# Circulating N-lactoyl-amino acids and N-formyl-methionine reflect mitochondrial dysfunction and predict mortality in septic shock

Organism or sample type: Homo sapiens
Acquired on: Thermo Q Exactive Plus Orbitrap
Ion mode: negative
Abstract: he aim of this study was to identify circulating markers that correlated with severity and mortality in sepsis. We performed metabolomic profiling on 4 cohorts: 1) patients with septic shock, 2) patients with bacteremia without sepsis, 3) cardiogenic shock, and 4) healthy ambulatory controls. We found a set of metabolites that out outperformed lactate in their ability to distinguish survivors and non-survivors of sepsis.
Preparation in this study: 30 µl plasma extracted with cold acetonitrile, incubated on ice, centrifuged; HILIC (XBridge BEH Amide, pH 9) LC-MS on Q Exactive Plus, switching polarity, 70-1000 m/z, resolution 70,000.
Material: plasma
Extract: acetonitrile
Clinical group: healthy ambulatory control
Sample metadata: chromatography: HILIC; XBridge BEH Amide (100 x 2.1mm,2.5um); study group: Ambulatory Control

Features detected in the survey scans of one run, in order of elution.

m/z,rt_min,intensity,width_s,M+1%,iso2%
464.171,1.61,1.6e5,4,-,-
127.051,1.61,1.4e5,5,-,-
311.223,1.61,1.4e5,4,-,-
333.207,1.61,1.4e5,5,-,-
577.375,1.61,1.3e5,5,-,-
315.254,1.61,1.3e5,5,-,-
211.109,1.61,1.2e5,5,-,-
204.067,1.61,1.1e5,5,-,-
224.971,1.61,1.1e5,7,-,-
201.113,1.61,1.0e5,9,-,-
199.098,1.61,1.0e5,7,-,-
265.075,1.61,1.0e5,16,-,-
97.066,1.61,9.7e4,4,-,-
168.067,1.61,9.0e4,7,-,-
341.270,1.61,8.9e4,12,-,-
229.181,1.61,8.5e4,12,-,-
335.223,1.61,7.5e4,11,-,-
135.082,1.61,7.3e4,5,-,-
193.087,1.61,6.7e4,8,-,-
134.865,1.61,6.1e4,8,-,-
285.207,1.61,5.8e4,11,-,-
134.061,1.61,5.8e4,6,-,-
339.254,1.61,5.8e4,8,-,-
219.077,1.61,5.7e4,7,-,-
194.082,1.61,5.2e4,5,-,-
259.119,1.61,4.3e4,15,-,-
151.051,1.63,7.2e5,6,-,-
761.581,1.63,5.8e5,7,51,-
759.566,1.63,5.4e5,6,49,-
189.056,1.63,3.0e5,6,-,-
134.895,1.63,2.9e5,5,-,-
171.103,1.63,2.5e5,9,-,-
733.551,1.63,2.5e5,6,45,-
195.066,1.63,1.8e5,6,-,-
787.597,1.63,1.4e5,7,-,-
499.293,1.63,1.3e5,4,-,-
389.270,1.63,9.5e4,11,-,-
208.976,1.63,7.8e4,8,-,-
167.066,1.63,7.6e4,66,-,-
423.240,1.63,6.8e4,13,-,-
125.036,1.63,6.4e4,12,-,-
205.087,1.63,6.3e4,7,-,-
159.103,1.65,8.5e5,5,8,-
222.114,1.65,4.3e5,5,-,-
263.129,1.65,3.5e5,6,16,-
211.059,1.65,3.3e5,6,-,-
85.030,1.65,2.5e5,16,-,-
423.098,1.65,1.9e5,8,-,-
314.096,1.65,1.5e5,5,-,-
197.082,1.65,1.2e5,12,-,-
207.066,1.65,1.1e5,7,-,-
178.051,1.65,6.1e4,5,-,-
111.009,1.65,5.5e4,24,-,-
85.066,1.65,3.8e4,15,-,-
177.040,1.67,4.1e5,11,-,-
538.352,1.67,3.6e5,5,25,-
113.036,1.67,2.4e5,13,-,-
181.087,1.67,2.2e5,20,-,-
157.050,1.67,2.1e5,6,-,-
464.315,1.67,1.5e5,6,-,-
152.072,1.67,9.6e4,7,-,-
608.393,1.67,7.2e4,5,-,-
161.024,1.67,6.9e4,14,-,-
847.581,1.67,6.2e4,11,-,-
129.859,1.67,5.0e4,7,-,-
128.260,1.67,4.8e4,9,-,-
821.566,1.67,4.2e4,11,-,-
356.172,1.67,3.2e4,8,-,-
585.353,1.69,6.2e5,6,34,15
626.346,1.69,5.0e5,5,29,-
481.281,1.69,2.9e5,7,35,-
584.358,1.69,2.2e5,5,-,-
460.000,1.69,2.2e5,4,-,-
652.420,1.69,2.0e5,5,35,-
508.340,1.69,2.0e5,6,-,-
628.362,1.69,1.4e5,6,-,-
487.328,1.69,1.3e5,6,-,-
200.093,1.69,6.8e4,23,-,-
461.997,1.69,6.2e4,13,-,-
297.124,1.69,5.4e4,6,-,-
604.363,1.71,8.5e5,5,31,-
568.362,1.71,8.4e5,6,27,-
254.623,1.71,6.0e5,5,26,-
585.331,1.71,5.7e5,5,29,-
583.338,1.71,3.6e5,6,33,-
605.322,1.71,2.1e5,5,33,-
506.324,1.71,1.6e5,5,-,-
551.348,1.71,1.4e5,4,-,-
129.103,1.71,1.2e5,9,-,-
462.299,1.71,9.6e4,5,-,-
650.404,1.71,9.4e4,6,-,-
672.390,1.71,6.8e4,5,-,-
609.331,1.71,6.8e4,5,-,-
483.297,1.71,6.7e4,6,-,-
195.052,1.71,3.9e4,12,-,-
233.155,1.71,3.5e4,93,-,-
524.278,1.73,7.2e5,6,32,-
449.255,1.73,4.0e5,5,21,-
600.331,1.73,2.7e5,5,-,-
504.309,1.73,2.3e5,5,-,-
436.284,1.73,1.9e5,5,-,-
512.250,1.73,1.5e5,4,-,-
526.294,1.73,1.5e5,5,-,-
566.346,1.73,1.2e5,6,-,-
110.958,1.73,1.0e5,12,-,-
564.331,1.73,9.0e4,5,-,-
566.385,1.73,9.0e4,6,-,-
128.072,1.73,6.9e4,19,-,-
581.321,1.75,6.5e5,7,30,-
540.331,1.75,5.7e5,7,27,6
624.388,1.75,5.6e5,6,30,-
576.331,1.75,2.0e5,5,-,-
648.389,1.75,1.9e5,6,27,-
409.236,1.75,1.1e5,5,-,-
328.162,1.75,6.9e4,7,-,-
138.589,1.75,6.1e4,5,-,-
674.389,1.75,5.6e4,7,-,-
636.350,1.75,5.4e4,5,-,-
78.959,1.75,4.2e4,5,-,-
110.976,1.75,3.4e4,9,-,-
129.031,1.77,8.7e5,6,-,-
478.294,1.77,5.1e5,6,24,-
552.331,1.77,5.1e5,7,28,-
255.631,1.77,2.8e5,5,30,-
540.366,1.77,1.7e5,6,32,-
502.296,1.77,1.2e5,6,37,-
535.315,1.77,1.1e5,5,-,-
143.991,1.77,4.3e4,17,-,-
124.984,1.77,4.0e4,7,-,-
243.899,1.79,1.8e5,7,-,-
191.056,1.79,7.4e4,13,-,-
498.263,1.79,5.2e4,5,-,-
642.299,1.79,4.2e4,5,-,-
523.315,1.79,3.8e4,8,-,-
180.055,1.81,2.3e5,9,-,-
161.914,1.81,1.3e5,13,-,-
214.033,1.81,1.0e5,7,-,-
263.023,1.81,8.8e4,14,-,-
162.940,1.81,8.5e4,8,-,-
245.895,1.81,6.1e4,5,-,-
529.289,1.81,4.5e4,5,-,-
166.015,1.81,4.2e4,22,-,-
452.279,1.83,6.5e5,6,24,-
117.030,1.83,6.1e5,12,-,-
526.315,1.83,5.4e5,6,29,-
153.019,1.83,2.5e5,16,-,-
458.003,1.83,2.0e5,7,-,-
460.000,1.83,2.0e5,6,-,-
885.550,1.83,2.0e5,6,46,-
142.095,1.83,1.5e5,8,-,-
216.078,1.83,1.2e5,16,-,-
498.290,1.83,1.1e5,16,-,-
760.570,1.83,1.0e5,7,-,-
152.011,1.83,9.4e4,17,-,-
509.300,1.83,7.9e4,5,-,-
122.036,1.83,6.3e4,11,-,-
281.101,1.83,5.8e4,6,-,-
764.555,1.83,4.9e4,12,-,-
130.095,1.83,4.8e4,14,-,-
474.263,1.83,4.8e4,8,-,-
240.036,1.83,4.7e4,8,-,-
379.116,1.83,3.9e4,7,-,-
261.060,1.83,3.8e4,10,-,-
461.124,1.83,3.7e4,5,-,-
425.123,1.83,3.6e4,12,-,-
871.690,1.83,3.5e4,33,-,-
763.589,1.83,3.4e4,5,-,-
394.056,1.85,6.6e5,10,13,-
222.114,1.85,2.4e5,16,-,-
88.012,1.85,1.6e5,12,-,-
283.086,1.85,1.4e5,7,-,-
154.051,1.85,8.3e4,12,-,-
127.076,1.85,8.0e4,32,-,-
203.129,1.85,5.4e4,17,-,-
167.046,1.85,4.0e4,17,-,-
861.550,1.85,3.4e4,7,-,-
87.011,1.85,3.4e4,7,-,-
89.016,1.85,3.4e4,7,-,-
134.895,1.87,4.5e5,8,-,-
274.079,1.87,3.7e5,11,8,-
268.997,1.87,1.7e5,13,-,-
134.865,1.87,6.9e4,12,-,-
133.051,1.87,5.9e4,13,-,-
101.981,1.87,5.5e4,10,-,-
398.124,1.87,4.5e4,8,-,-
135.895,1.87,4.2e4,10,-,-
89.013,1.87,3.6e4,11,-,-
78.986,1.89,1.7e5,11,-,-
164.035,1.89,1.4e5,14,-,-
136.892,1.89,1.3e5,8,-,-
196.029,1.89,1.0e5,10,-,-
153.023,1.89,5.8e4,10,-,-
135.012,1.89,5.8e4,11,-,-
197.118,1.89,5.2e4,18,-,-
446.088,1.89,4.9e4,6,-,-
439.374,1.89,4.4e4,8,-,-
432.981,1.89,4.1e4,7,-,-
175.043,1.89,3.9e4,12,-,-
159.030,1.89,3.3e4,16,-,-
331.061,1.91,1.9e5,12,-,-
